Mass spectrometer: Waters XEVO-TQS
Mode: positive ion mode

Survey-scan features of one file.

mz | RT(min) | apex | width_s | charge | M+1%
535.629 | 0.21 | 2.3e7 | 9 | - | -
585.109 | 0.23 | 2.4e7 | 13 | - | -
694.884 | 0.29 | 2.3e7 | 9 | - | -
833.842 | 0.40 | 2.3e7 | 11 | - | -
834.098 | 0.42 | 2.4e7 | 9 | - | -
388.144 | 0.42 | 2.3e7 | 9 | - | -
535.757 | 0.44 | 2.8e7 | 66 | - | -
833.202 | 0.48 | 2.3e7 | 16 | - | -
832.434 | 0.50 | 2.2e7 | 6 | - | -
536.269 | 0.51 | 2.6e7 | 16 | - | -
585.237 | 0.55 | 2.2e7 | 15 | - | -
686.563 | 0.55 | 2.1e7 | 9 | - | -
833.778 | 0.57 | 2.6e7 | 11 | - | -
686.499 | 0.57 | 2.3e7 | 13 | - | -
833.266 | 0.61 | 2.2e7 | 13 | - | -
240.010 | 0.63 | 2.3e7 | 9 | - | -
535.693 | 0.69 | 2.4e7 | 15 | - | -
833.970 | 0.69 | 2.3e7 | 9 | - | -
757.483 | 0.70 | 2.4e7 | 10 | - | -
833.714 | 0.72 | 2.5e7 | 13 | - | -
832.370 | 0.76 | 2.3e7 | 9 | - | -
409.525 | 0.80 | 2.7e7 | 69 | - | -
240.074 | 0.80 | 2.4e7 | 38 | - | -
327.394 | 0.80 | 2.4e7 | 7 | - | -
585.109 | 0.84 | 2.4e7 | 15 | - | -
535.693 | 0.86 | 2.4e7 | 26 | - | -
694.756 | 0.88 | 2.7e7 | 25 | - | -
240.330 | 0.89 | 2.7e7 | 29 | - | -
834.098 | 0.89 | 2.3e7 | 9 | - | -
833.906 | 0.91 | 2.4e7 | 23 | - | -
833.970 | 0.91 | 2.4e7 | 21 | - | -
834.034 | 0.99 | 2.3e7 | 8 | - | -
327.394 | 1.01 | 2.5e7 | 26 | - | -
694.628 | 1.03 | 2.6e7 | 26 | - | -
513.801 | 1.09 | 2.9e7 | 22 | - | -
712.550 | 1.09 | 2.7e7 | 62 | - | -
833.778 | 1.10 | 2.6e7 | 15 | - | -
715.302 | 1.10 | 2.5e7 | 21 | - | -
833.842 | 1.10 | 2.2e7 | 7 | - | -
240.202 | 1.12 | 2.7e7 | 54 | - | -
240.138 | 1.12 | 2.6e7 | 45 | - | -
240.458 | 1.14 | 2.3e7 | 17 | - | -
585.109 | 1.14 | 2.2e7 | 15 | - | -
240.010 | 1.16 | 2.5e7 | 16 | - | -
536.205 | 1.18 | 2.4e7 | 13 | - | -
536.269 | 1.18 | 2.3e7 | 11 | - | -
694.948 | 1.18 | 2.2e7 | 11 | - | -
694.820 | 1.20 | 2.4e7 | 8 | - | -
695.012 | 1.20 | 2.2e7 | 7 | - | -
694.756 | 1.24 | 2.3e7 | 8 | - | -
388.080 | 1.28 | 2.2e7 | 6 | - | -
388.144 | 1.28 | 2.1e7 | 9 | - | -
326.433 | 1.29 | 2.2e7 | 6 | - | -
388.464 | 1.29 | 2.1e7 | 7 | - | -
487.813 | 1.29 | 1.9e7 | 7 | - | -
516.042 | 1.29 | 1.8e7 | 5 | - | -
388.208 | 1.31 | 2.5e7 | 9 | - | -
240.394 | 1.31 | 2.5e7 | 21 | - | -
388.400 | 1.31 | 2.2e7 | 6 | - | -
305.692 | 1.31 | 2.2e7 | 7 | - | -
239.946 | 1.31 | 2.1e7 | 8 | - | -
239.818 | 1.31 | 1.9e7 | 6 | - | -
240.330 | 1.33 | 2.8e7 | 15 | - | -
388.272 | 1.33 | 2.4e7 | 9 | - | -
388.336 | 1.33 | 2.2e7 | 8 | - | -
388.016 | 1.35 | 2.2e7 | 8 | - | -
362.730 | 1.35 | 2.1e7 | 7 | - | -
610.201 | 1.41 | 7.7e7 | 10 | - | -
148.780 | 1.41 | 6.5e7 | 16 | - | -
148.652 | 1.41 | 5.4e7 | 16 | - | -
611.033 | 1.41 | 5.0e7 | 10 | - | -
454.206 | 1.41 | 4.8e7 | 16 | - | -
611.737 | 1.41 | 3.7e7 | 8 | - | -
685.411 | 1.41 | 3.4e7 | 9 | - | -
759.787 | 1.41 | 3.3e7 | 9 | - | -
611.609 | 1.41 | 3.3e7 | 9 | - | -
686.307 | 1.41 | 3.3e7 | 9 | - | -
759.979 | 1.41 | 3.2e7 | 11 | - | -
759.531 | 1.41 | 2.7e7 | 7 | - | -
453.182 | 1.43 | 1.3e8 | 17 | - | -
453.118 | 1.43 | 1.3e8 | 18 | - | -
453.054 | 1.43 | 1.3e8 | 18 | - | -
452.990 | 1.43 | 1.3e8 | 18 | - | -
452.862 | 1.43 | 1.3e8 | 17 | - | -
452.926 | 1.43 | 1.3e8 | 18 | - | -
453.246 | 1.43 | 1.3e8 | 17 | - | -
452.734 | 1.43 | 1.3e8 | 17 | - | -
452.798 | 1.43 | 1.3e8 | 18 | - | -
452.670 | 1.43 | 1.3e8 | 17 | - | -
453.310 | 1.43 | 1.3e8 | 17 | - | -
453.374 | 1.43 | 1.2e8 | 17 | - | -
452.606 | 1.43 | 1.1e8 | 17 | - | -
453.438 | 1.43 | 9.0e7 | 17 | - | -
609.945 | 1.43 | 8.5e7 | 10 | - | -
610.009 | 1.43 | 8.3e7 | 10 | - | -
609.881 | 1.43 | 8.0e7 | 10 | - | -
452.542 | 1.43 | 7.9e7 | 15 | - | -
610.137 | 1.43 | 7.6e7 | 10 | - | -
609.817 | 1.43 | 7.5e7 | 11 | - | -
610.073 | 1.43 | 7.5e7 | 11 | - | -
609.753 | 1.43 | 7.4e7 | 11 | - | -
609.689 | 1.43 | 6.9e7 | 10 | - | -
149.036 | 1.43 | 6.9e7 | 16 | - | -
148.972 | 1.43 | 6.7e7 | 15 | - | -
453.502 | 1.43 | 6.7e7 | 15 | - | -
610.265 | 1.43 | 6.7e7 | 11 | - | -
149.164 | 1.43 | 6.6e7 | 15 | - | -
609.625 | 1.43 | 6.5e7 | 10 | - | -
149.100 | 1.43 | 6.3e7 | 17 | - | -
148.844 | 1.43 | 6.2e7 | 16 | - | -
148.716 | 1.43 | 6.2e7 | 16 | - | -
610.329 | 1.43 | 6.2e7 | 10 | - | -
148.908 | 1.43 | 6.1e7 | 16 | - | -
149.228 | 1.43 | 5.9e7 | 15 | - | -
414.838 | 1.43 | 5.3e7 | 7 | - | -
610.393 | 1.43 | 5.1e7 | 10 | - | -
453.566 | 1.43 | 5.0e7 | 16 | - | -
609.561 | 1.43 | 5.0e7 | 10 | - | -
415.030 | 1.43 | 4.9e7 | 6 | - | -
610.777 | 1.43 | 4.9e7 | 10 | - | -
610.457 | 1.43 | 4.9e7 | 10 | - | -
453.630 | 1.43 | 4.9e7 | 15 | - | -
610.905 | 1.43 | 4.9e7 | 10 | - | -
610.969 | 1.43 | 4.8e7 | 10 | - | -
415.094 | 1.43 | 4.8e7 | 7 | - | -
414.902 | 1.43 | 4.8e7 | 6 | - | -
414.966 | 1.43 | 4.8e7 | 6 | - | -
148.588 | 1.43 | 4.8e7 | 15 | - | -
415.158 | 1.43 | 4.7e7 | 6 | - | -
415.222 | 1.43 | 4.6e7 | 6 | - | -
454.014 | 1.43 | 4.5e7 | 16 | - | -
453.694 | 1.43 | 4.5e7 | 16 | - | -
454.078 | 1.43 | 4.3e7 | 16 | - | -
149.292 | 1.43 | 4.3e7 | 15 | - | -
453.822 | 1.43 | 4.3e7 | 16 | - | -
454.142 | 1.43 | 4.2e7 | 16 | - | -
415.350 | 1.43 | 4.2e7 | 5 | - | -
453.950 | 1.43 | 4.2e7 | 16 | - | -
453.886 | 1.43 | 4.2e7 | 16 | - | -
415.286 | 1.43 | 4.1e7 | 7 | - | -
453.758 | 1.43 | 4.0e7 | 16 | - | -
414.774 | 1.43 | 4.0e7 | 8 | - | -
454.270 | 1.43 | 3.9e7 | 16 | - | -
611.801 | 1.43 | 3.8e7 | 9 | - | -
609.497 | 1.43 | 3.8e7 | 9 | - | -
148.524 | 1.43 | 3.7e7 | 15 | - | -
611.865 | 1.43 | 3.5e7 | 9 | - | -
760.043 | 1.43 | 3.5e7 | 9 | - | -
611.673 | 1.43 | 3.5e7 | 8 | - | -
759.915 | 1.43 | 3.4e7 | 10 | - | -
758.507 | 1.43 | 3.4e7 | 9 | - | -
758.571 | 1.43 | 3.4e7 | 11 | - | -
454.334 | 1.43 | 3.4e7 | 16 | - | -
683.490 | 1.43 | 3.3e7 | 11 | - | -
758.379 | 1.43 | 3.3e7 | 11 | - | -
759.723 | 1.43 | 3.3e7 | 9 | - | -
759.851 | 1.43 | 3.2e7 | 10 | - | -
759.595 | 1.43 | 3.2e7 | 8 | - | -
612.249 | 1.43 | 3.2e7 | 8 | - | -
611.417 | 1.43 | 3.2e7 | 8 | - | -
831.858 | 1.43 | 3.1e7 | 9 | - | -
759.211 | 1.43 | 3.0e7 | 10 | - | -
759.275 | 1.43 | 3.0e7 | 8 | - | -
536.013 | 1.43 | 3.0e7 | 6 | - | -
759.339 | 1.43 | 2.9e7 | 9 | - | -
759.659 | 1.43 | 2.9e7 | 9 | - | -
611.545 | 1.43 | 2.9e7 | 7 | - | -
831.794 | 1.43 | 2.7e7 | 9 | - | -
692.387 | 1.45 | 4.1e7 | 10 | - | -
240.266 | 1.50 | 4.4e7 | 63 | - | -
240.202 | 1.50 | 4.2e7 | 10 | - | -
239.946 | 1.50 | 3.5e7 | 11 | - | -
240.522 | 1.50 | 3.3e7 | 8 | - | -
346.086 | 1.50 | 2.4e7 | 8 | - | -
326.241 | 1.50 | 2.3e7 | 7 | - | -
388.592 | 1.50 | 2.3e7 | 7 | - | -
326.177 | 1.50 | 2.1e7 | 7 | - | -
346.470 | 1.50 | 2.1e7 | 8 | - | -
331.619 | 1.52 | 5.3e7 | 15 | - | -
240.330 | 1.52 | 4.7e7 | 10 | - | -
240.138 | 1.52 | 4.4e7 | 10 | - | -
240.394 | 1.52 | 4.4e7 | 9 | - | -
240.010 | 1.52 | 4.2e7 | 13 | - | -
240.074 | 1.52 | 4.0e7 | 10 | - | -
240.458 | 1.52 | 3.6e7 | 9 | - | -
305.692 | 1.52 | 3.4e7 | 11 | - | -
239.882 | 1.52 | 3.4e7 | 8 | - | -
388.208 | 1.52 | 3.2e7 | 9 | - | -
388.272 | 1.52 | 3.2e7 | 8 | - | -
362.730 | 1.52 | 3.1e7 | 8 | - | -
239.818 | 1.52 | 3.1e7 | 8 | - | -
388.336 | 1.52 | 3.1e7 | 9 | - | -
334.756 | 1.52 | 3.0e7 | 9 | - | -
388.400 | 1.52 | 3.0e7 | 8 | - | -
388.080 | 1.52 | 2.9e7 | 9 | - | -
387.952 | 1.52 | 2.9e7 | 8 | - | -
388.016 | 1.52 | 2.9e7 | 8 | - | -
388.528 | 1.52 | 2.7e7 | 7 | - | -
326.433 | 1.52 | 2.6e7 | 7 | - | -
239.754 | 1.52 | 2.5e7 | 8 | - | -
326.305 | 1.52 | 2.4e7 | 6 | - | -
326.369 | 1.52 | 2.4e7 | 8 | - | -
326.049 | 1.52 | 2.2e7 | 6 | - | -
387.888 | 1.52 | 2.2e7 | 6 | - | -
409.525 | 1.52 | 2.2e7 | 17 | - | -
388.656 | 1.52 | 2.0e7 | 5 | - | -
345.958 | 1.52 | 2.0e7 | 5 | - | -
345.894 | 1.52 | 1.8e7 | 5 | - | -
388.464 | 1.54 | 2.8e7 | 9 | - | -
734.376 | 1.60 | 2.4e7 | 11 | - | -
414.710 | 1.60 | 1.9e7 | 9 | - | -
585.173 | 1.62 | 2.6e7 | 11 | - | -
585.237 | 1.62 | 2.4e7 | 10 | - | -
584.981 | 1.62 | 2.3e7 | 8 | - | -
585.301 | 1.62 | 2.3e7 | 11 | - | -
585.109 | 1.62 | 2.2e7 | 13 | - | -
585.365 | 1.62 | 2.1e7 | 6 | - | -
584.917 | 1.62 | 2.0e7 | 5 | - | -
415.350 | 1.62 | 1.9e7 | 8 | - | -
408.693 | 1.64 | 2.1e7 | 17 | - | -
737.065 | 1.83 | 4.7e7 | 9 | - | -
737.001 | 1.83 | 4.4e7 | 10 | - | -
737.129 | 1.83 | 4.2e7 | 11 | - | -
737.193 | 1.83 | 4.1e7 | 8 | - | -
736.745 | 1.83 | 4.1e7 | 9 | - | -
736.680 | 1.83 | 3.5e7 | 11 | - | -
736.617 | 1.83 | 3.4e7 | 8 | - | -
832.754 | 1.83 | 3.0e7 | 91 | - | -
832.434 | 1.83 | 3.0e7 | 38 | - | -
737.897 | 1.83 | 2.8e7 | 6 | - | -
737.833 | 1.83 | 2.7e7 | 6 | - | -
737.705 | 1.83 | 2.7e7 | 5 | - | -
738.089 | 1.83 | 2.6e7 | 6 | - | -
833.714 | 1.83 | 2.6e7 | 39 | - | -
737.385 | 1.83 | 2.6e7 | 6 | - | -
736.553 | 1.83 | 2.5e7 | 6 | - | -
833.522 | 1.83 | 2.1e7 | 11 | - | -
779.053 | 1.83 | 2.0e7 | 15 | - | -
736.873 | 1.85 | 4.4e7 | 9 | - | -
736.937 | 1.85 | 4.4e7 | 13 | - | -
736.809 | 1.85 | 4.2e7 | 10 | - | -
737.257 | 1.85 | 3.7e7 | 9 | - | -
750.890 | 1.85 | 3.4e7 | 24 | - | -
750.954 | 1.85 | 3.3e7 | 18 | - | -
737.321 | 1.85 | 3.1e7 | 6 | - | -
832.690 | 1.85 | 3.0e7 | 88 | - | -
832.626 | 1.85 | 3.0e7 | 78 | - | -
759.403 | 1.85 | 2.9e7 | 50 | - | -
737.961 | 1.85 | 2.9e7 | 6 | - | -
751.210 | 1.85 | 2.9e7 | 17 | - | -
751.274 | 1.85 | 2.7e7 | 10 | - | -
833.842 | 1.85 | 2.6e7 | 49 | - | -
832.306 | 1.85 | 2.6e7 | 91 | - | -
737.769 | 1.85 | 2.6e7 | 6 | - | -
833.778 | 1.85 | 2.5e7 | 62 | - | -
757.483 | 1.85 | 2.5e7 | 34 | - | -
833.202 | 1.85 | 2.5e7 | 55 | - | -
738.217 | 1.85 | 2.5e7 | 5 | - | -
737.577 | 1.85 | 2.4e7 | 5 | - | -
832.498 | 1.85 | 2.4e7 | 40 | - | -
833.586 | 1.85 | 2.3e7 | 26 | - | -
738.025 | 1.85 | 2.3e7 | 5 | - | -
737.641 | 1.85 | 2.3e7 | 6 | - | -
751.082 | 1.87 | 3.4e7 | 18 | - | -
751.018 | 1.87 | 3.3e7 | 19 | - | -
750.762 | 1.87 | 3.2e7 | 18 | - | -
750.826 | 1.87 | 3.2e7 | 23 | - | -
751.146 | 1.87 | 3.0e7 | 18 | - | -
750.698 | 1.87 | 2.8e7 | 9 | - | -
833.970 | 1.87 | 2.6e7 | 59 | - | -
778.797 | 1.87 | 2.2e7 | 24 | - | -
778.989 | 1.87 | 2.1e7 | 22 | - | -
778.861 | 1.87 | 2.0e7 | 37 | - | -
779.885 | 1.87 | 2.0e7 | 9 | - | -
760.427 | 1.87 | 1.9e7 | 23 | - | -
832.818 | 1.89 | 3.1e7 | 93 | - | -
833.138 | 1.89 | 2.8e7 | 87 | - | -
712.614 | 1.89 | 2.4e7 | 35 | - | -
760.363 | 1.89 | 2.2e7 | 41 | - | -
695.140 | 1.89 | 2.2e7 | 23 | - | -
778.925 | 1.89 | 2.2e7 | 23 | - | -
761.067 | 1.89 | 2.1e7 | 9 | - | -
831.666 | 1.90 | 3.0e7 | 94 | - | -
686.691 | 1.90 | 2.2e7 | 27 | - | -
686.627 | 1.90 | 2.1e7 | 15 | - | -
686.435 | 1.92 | 2.7e7 | 72 | - | -
834.226 | 1.92 | 2.3e7 | 35 | - | -
834.162 | 1.94 | 2.5e7 | 48 | - | -
232.903 | 1.96 | 3.3e7 | 8 | - | -
233.096 | 1.96 | 3.2e7 | 9 | - | -
233.224 | 1.96 | 2.9e7 | 7 | - | -
232.775 | 1.96 | 2.7e7 | 8 | - | -
232.711 | 1.96 | 2.7e7 | 6 | - | -
832.562 | 1.96 | 2.7e7 | 50 | - | -
686.563 | 1.96 | 2.4e7 | 33 | - | -
687.139 | 1.96 | 1.9e7 | 14 | - | -
233.160 | 1.98 | 3.4e7 | 10 | - | -
232.967 | 1.98 | 3.3e7 | 8 | - | -
233.031 | 1.98 | 3.2e7 | 8 | - | -
232.839 | 1.98 | 3.0e7 | 7 | - | -
233.288 | 1.98 | 2.5e7 | 6 | - | -
536.269 | 1.98 | 1.8e7 | 7 | - | -
734.376 | 2.00 | 2.9e7 | 30 | - | -
585.045 | 2.00 | 2.6e7 | 37 | - | -
585.429 | 2.00 | 2.2e7 | 11 | - | -
584.853 | 2.00 | 2.0e7 | 19 | - | -
409.525 | 2.02 | 3.1e7 | 78 | - | -
714.534 | 2.02 | 2.9e7 | 35 | - | -
760.299 | 2.02 | 2.8e7 | 67 | - | -
694.948 | 2.02 | 2.3e7 | 41 | - | -
734.440 | 2.02 | 2.3e7 | 14 | - | -
686.499 | 2.02 | 2.2e7 | 31 | - | -
778.733 | 2.02 | 2.0e7 | 19 | - | -
704.933 | 2.02 | 2.0e7 | 5 | - | -
694.500 | 2.04 | 3.8e7 | 115 | - | -
694.756 | 2.04 | 2.6e7 | 39 | - | -
834.098 | 2.04 | 2.5e7 | 50 | - | -
833.266 | 2.04 | 2.5e7 | 35 | - | -
584.981 | 2.04 | 2.5e7 | 24 | - | -
687.011 | 2.04 | 2.0e7 | 13 | - | -
585.301 | 2.06 | 2.7e7 | 30 | - | -
714.854 | 2.08 | 3.9e7 | 109 | - | -
714.726 | 2.08 | 3.8e7 | 105 | - | -
714.662 | 2.08 | 3.7e7 | 103 | - | -
715.174 | 2.08 | 3.5e7 | 103 | - | -
715.302 | 2.08 | 2.9e7 | 27 | - | -
833.650 | 2.08 | 2.5e7 | 42 | - | -
833.458 | 2.08 | 2.1e7 | 18 | - | -
715.238 | 2.09 | 3.1e7 | 40 | - | -
833.906 | 2.09 | 2.7e7 | 40 | - | -
585.365 | 2.09 | 2.6e7 | 24 | - | -
834.034 | 2.09 | 2.5e7 | 43 | - | -
715.366 | 2.09 | 2.4e7 | 24 | - | -
831.538 | 2.09 | 2.3e7 | 26 | - | -
715.430 | 2.09 | 2.1e7 | 11 | - | -
833.394 | 2.09 | 2.0e7 | 17 | - | -
535.629 | 2.13 | 1.9e7 | 8 | - | -
712.550 | 2.15 | 2.9e7 | 91 | - | -
317.023 | 2.15 | 1.9e7 | 8 | - | -
694.692 | 2.17 | 2.6e7 | 45 | - | -
694.884 | 2.17 | 2.5e7 | 45 | - | -
686.819 | 2.17 | 2.2e7 | 32 | - | -
833.522 | 2.17 | 2.1e7 | 15 | - | -
714.982 | 2.21 | 4.0e7 | 107 | - | -
714.790 | 2.21 | 3.8e7 | 106 | - | -
459.839 | 2.21 | 2.9e7 | 17 | - | -
695.076 | 2.21 | 2.5e7 | 37 | - | -
695.012 | 2.21 | 2.3e7 | 33 | - | -
833.330 | 2.21 | 2.1e7 | 21 | - | -
408.693 | 2.23 | 3.2e7 | 50 | - | -
694.628 | 2.23 | 2.7e7 | 49 | - | -
831.602 | 2.23 | 2.6e7 | 49 | - | -
694.820 | 2.23 | 2.6e7 | 45 | - | -
536.141 | 2.23 | 2.4e7 | 27 | - | -
714.470 | 2.23 | 2.2e7 | 21 | - | -
515.914 | 2.25 | 2.8e7 | 24 | - | -
487.749 | 2.27 | 3.6e7 | 66 | - | -
487.813 | 2.27 | 2.4e7 | 11 | - | -
833.586 | 2.27 | 2.3e7 | 7 | - | -
515.978 | 2.27 | 2.2e7 | 11 | - | -
513.801 | 2.28 | 2.7e7 | 26 | - | -
612.377 | 2.32 | 2.3e7 | 27 | - | -
585.237 | 2.36 | 2.7e7 | 39 | - | -
832.370 | 2.38 | 2.5e7 | 50 | - | -
388.400 | 2.40 | 3.1e7 | 10 | - | -
388.208 | 2.40 | 3.0e7 | 13 | - | -
388.336 | 2.40 | 3.0e7 | 13 | - | -
388.080 | 2.40 | 2.9e7 | 9 | - | -
388.144 | 2.40 | 2.7e7 | 19 | - | -
388.464 | 2.40 | 2.5e7 | 10 | - | -
387.952 | 2.40 | 2.3e7 | 8 | - | -
388.272 | 2.42 | 2.8e7 | 23 | - | -
584.981 | 2.42 | 2.3e7 | 9 | - | -
585.173 | 2.46 | 2.7e7 | 49 | - | -
585.109 | 2.46 | 2.5e7 | 22 | - | -
535.821 | 2.48 | 2.3e7 | 41 | - | -
362.730 | 2.49 | 2.5e7 | 16 | - | -
239.882 | 2.51 | 2.6e7 | 16 | - | -
240.458 | 2.53 | 2.8e7 | 18 | - | -
239.818 | 2.57 | 2.2e7 | 5 | - | -
239.946 | 2.59 | 2.6e7 | 13 | - | -
303.644 | 2.63 | 2.7e7 | 6 | - | -
831.602 | 2.63 | 2.3e7 | 6 | - | -
305.692 | 2.67 | 2.5e7 | 26 | - | -
832.562 | 2.68 | 2.4e7 | 10 | - | -
715.238 | 2.70 | 2.3e7 | 8 | - | -
513.801 | 2.72 | 2.6e7 | 13 | - | -
327.394 | 2.72 | 2.5e7 | 93 | - | -
585.237 | 2.72 | 2.2e7 | 11 | - | -
833.970 | 2.80 | 2.2e7 | 8 | - | -
288.343 | 2.84 | 3.0e7 | 11 | - | -
287.959 | 2.84 | 2.3e7 | 9 | - | -
288.215 | 2.86 | 3.0e7 | 10 | - | -
288.151 | 2.86 | 2.9e7 | 10 | - | -
288.023 | 2.86 | 2.7e7 | 7 | - | -
288.407 | 2.86 | 2.7e7 | 10 | - | -
288.471 | 2.86 | 2.5e7 | 10 | - | -
833.202 | 2.86 | 2.4e7 | 9 | - | -
287.895 | 2.86 | 2.3e7 | 7 | - | -
288.279 | 2.88 | 3.2e7 | 13 | - | -
